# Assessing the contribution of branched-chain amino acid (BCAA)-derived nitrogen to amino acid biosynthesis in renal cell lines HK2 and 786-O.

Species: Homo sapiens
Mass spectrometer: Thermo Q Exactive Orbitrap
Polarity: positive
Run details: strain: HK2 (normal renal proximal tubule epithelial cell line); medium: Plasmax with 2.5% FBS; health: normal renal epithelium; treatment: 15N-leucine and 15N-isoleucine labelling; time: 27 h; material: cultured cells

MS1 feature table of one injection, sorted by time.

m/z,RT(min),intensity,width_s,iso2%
556.440,21.22,1.0e5,21,-
424.362,21.24,3.0e5,16,-
526.430,21.24,2.7e5,14,-
468.388,21.24,2.2e5,17,-
570.455,21.24,1.7e5,14,-
109.101,21.24,1.7e5,266,-
512.414,21.24,1.6e5,17,-
406.221,21.24,1.4e5,23,-
260.185,21.24,1.2e5,88,-
584.471,21.24,9.3e4,17,-
251.175,21.26,4.0e5,40,-
496.419,21.26,1.9e5,13,-
122.081,21.26,1.7e5,192,-
293.221,21.26,9.4e4,21,-
482.403,21.28,3.7e5,14,-
282.203,21.28,1.9e5,22,-
154.122,21.28,1.7e5,40,-
540.445,21.28,1.2e5,17,-
256.174,21.28,1.1e5,27,-
271.201,21.28,1.0e5,36,-
144.927,21.28,9.6e4,26,-
98.984,21.30,1.2e6,126,-
316.187,21.30,8.8e5,21,-
260.221,21.30,5.7e5,19,-
438.377,21.30,4.4e5,16,-
220.132,21.30,2.3e5,23,-
332.161,21.30,2.0e5,22,-
327.027,21.30,1.2e5,152,-
329.024,21.30,1.1e5,170,-
264.252,21.30,9.4e4,39,-
380.336,21.32,2.9e5,16,-
452.393,21.32,2.1e5,17,-
313.190,21.32,1.6e5,21,-
234.185,21.32,1.2e5,23,-
330.216,21.32,1.1e5,23,-
394.351,21.35,4.6e5,14,-
161.096,21.35,1.4e5,40,-
244.154,21.35,1.2e5,89,-
326.208,21.39,2.5e5,14,-
408.367,21.39,2.4e5,17,-
208.169,21.39,1.6e5,23,-
350.325,21.41,3.8e5,16,-
336.309,21.41,2.3e5,17,-
209.164,21.41,1.8e5,27,-
230.247,21.41,1.8e5,13,-
196.169,21.41,1.4e5,23,-
150.026,21.41,1.0e5,88,-
238.179,21.43,1.8e5,36,-
348.027,21.43,1.8e5,267,-
123.964,21.43,9.8e4,65,-
338.265,21.46,7.9e5,13,-
235.180,21.46,1.1e5,30,-
292.283,21.46,1.1e5,34,-
258.278,21.48,2.3e5,13,-
364.341,21.48,2.1e5,13,-
85.051,21.48,1.7e5,102,-
278.210,21.48,1.0e5,19,-
354.239,21.48,1.0e5,13,-
290.185,21.50,3.6e5,21,-
244.226,21.50,2.9e5,13,-
301.140,21.50,1.7e5,21,-
306.299,21.50,1.3e5,13,-
366.297,21.50,1.2e5,14,-
315.252,21.50,1.1e5,31,-
228.195,21.50,1.1e5,30,-
279.158,21.52,1.2e6,36,-
248.175,21.52,9.7e4,17,-
344.315,21.54,2.3e5,17,-
205.085,21.54,1.4e5,30,-
272.257,21.54,1.3e5,18,-
186.185,21.59,9.3e4,25,-
202.180,21.61,3.9e5,77,-
222.184,21.61,1.1e5,22,-
144.987,21.61,9.4e4,126,-
200.200,21.63,2.3e5,25,-
250.987,21.63,2.0e5,40,-
130.966,21.63,1.5e5,62,-
215.093,21.63,1.4e5,194,-
247.180,21.63,1.1e5,23,-
221.153,21.63,9.5e4,37,-
220.169,21.65,8.8e5,18,-
228.231,21.65,1.4e5,18,-
306.245,21.65,1.1e5,22,-
139.123,21.76,1.0e5,41,-
419.314,21.78,1.7e5,40,-
121.966,21.78,1.7e5,91,-
144.988,21.86,1.1e5,121,-
181.169,21.91,1.3e5,28,-
136.075,21.95,9.6e5,40,-
212.104,22.04,1.1e5,47,-
372.231,22.10,3.6e5,26,-
144.976,22.10,1.0e5,79,-
151.032,22.15,1.1e6,34,4
212.105,22.39,1.0e5,43,-
100.112,22.67,1.2e6,113,-
83.060,22.67,1.2e6,77,-
144.976,22.67,9.6e4,13,-
358.215,22.78,1.8e5,27,-
98.984,22.86,8.0e5,22,-
212.084,22.97,1.0e5,122,-
